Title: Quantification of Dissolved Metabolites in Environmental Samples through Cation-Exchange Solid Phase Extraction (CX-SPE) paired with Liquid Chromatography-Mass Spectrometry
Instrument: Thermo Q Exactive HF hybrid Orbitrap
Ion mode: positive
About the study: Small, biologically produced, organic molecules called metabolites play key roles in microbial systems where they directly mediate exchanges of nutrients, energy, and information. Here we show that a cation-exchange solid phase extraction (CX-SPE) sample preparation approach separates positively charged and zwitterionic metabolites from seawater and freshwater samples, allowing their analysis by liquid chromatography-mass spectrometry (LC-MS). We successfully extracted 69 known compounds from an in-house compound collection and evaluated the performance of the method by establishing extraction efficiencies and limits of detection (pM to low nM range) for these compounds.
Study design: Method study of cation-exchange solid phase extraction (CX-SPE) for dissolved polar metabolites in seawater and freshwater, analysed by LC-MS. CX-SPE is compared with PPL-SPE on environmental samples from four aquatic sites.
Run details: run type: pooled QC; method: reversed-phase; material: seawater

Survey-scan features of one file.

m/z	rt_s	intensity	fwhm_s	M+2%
252.244	506	1.4e5	12	-
315.159	506	5.9e4	5	-
137.060	506	4.7e4	28	-
175.148	506	7.2e4	8	-
193.159	506	9.0e4	9	-
528.131	506	5.7e4	9	-
273.254	507	3.3e5	9	-
267.102	507	5.7e4	3	-
211.169	507	1.1e5	9	-
102.041	507	6.9e4	3	-
442.202	507	6.6e4	6	-
269.117	507	9.0e4	3	-
251.107	508	1.5e5	3	-
223.112	508	6.4e4	3	-
354.170	508	6.2e4	4	-
250.178	508	2.7e5	9	-
155.994	508	1.1e5	321	-
470.233	508	9.2e4	5	-
174.602	508	5.9e4	10	-
319.133	509	1.2e5	5	-
211.076	509	1.0e5	3	-
222.538	509	5.8e4	9	-
200.033	510	7.9e4	134	-
111.021	510	3.4e5	6	-
199.988	511	1.8e5	51	-
228.105	511	9.2e4	4	-
331.133	511	8.1e4	5	-
412.176	511	5.1e4	4	-
167.549	512	1.5e5	72	-
179.037	512	5.6e4	74	-
172.170	512	3.2e5	3	-
277.018	512	2.9e5	7	-
199.169	513	5.4e4	4	-
278.011	513	2.0e5	7	-
237.091	513	1.2e5	3	-
191.107	513	8.4e4	7	-
201.560	513	8.1e4	9	-
255.102	513	7.6e4	4	-
268.180	513	4.5e4	4	-
246.149	514	5.9e4	3	-
472.212	514	4.5e4	2	-
284.041	515	3.0e5	13	-
345.170	515	5.6e4	5	-
456.218	515	5.1e4	5	-
273.149	515	4.9e4	9	-
271.003	516	1.3e5	8	-
119.090	516	5.1e4	273	-
376.270	516	1.8e5	5	-
295.227	516	1.7e5	6	-
216.097	516	1.4e5	88	-
311.186	516	1.4e5	8	-
277.217	516	8.8e4	5	-
222.539	516	5.8e4	9	-
323.222	516	5.0e4	6	-
341.233	516	4.9e4	5	-
111.021	516	3.1e5	7	-
217.122	516	4.9e4	5	-
418.238	517	4.7e4	4	-
245.175	517	8.7e4	3	-
94.546	517	1.1e5	19	-
335.128	518	6.5e4	4	-
167.999	518	8.7e4	199	-
241.086	518	6.3e4	18	-
450.140	519	2.4e5	3	-
124.041	519	1.3e5	17	-
478.172	519	1.5e5	4	-
269.154	519	1.4e5	3	-
455.095	519	6.5e4	4	-
219.607	521	4.7e4	4	-
277.180	521	4.9e4	5	-
102.092	522	1.7e5	9	-
319.133	522	6.0e4	5	-
418.238	522	5.1e4	7	-
183.081	522	9.8e4	3	-
470.233	522	6.5e4	3	-
277.084	523	1.5e5	3	-
375.102	523	1.1e5	3	-
380.081	523	9.4e4	3	-
300.160	523	6.7e4	3	-
188.055	523	1.6e5	2	-
343.296	523	1.3e5	4	-
238.123	523	8.5e4	3	-
209.069	523	1.4e5	1	-
144.138	524	5.2e4	247	-
334.144	524	4.6e4	8	-
270.157	524	2.1e5	6	-
314.212	525	4.2e5	6	-
286.180	525	1.1e5	3	-
291.136	525	7.7e4	6	-
215.594	525	5.8e4	6	-
404.207	525	4.7e4	2	-
297.243	525	3.2e5	3	-
227.136	525	3.2e5	3	-
279.232	525	2.5e5	3	-
432.239	525	8.1e4	3	-
206.622	525	7.8e4	3	-
412.238	525	5.7e4	2	-
111.021	525	3.3e5	20	-
315.253	525	1.3e5	3	-
355.246	525	8.4e4	3	-
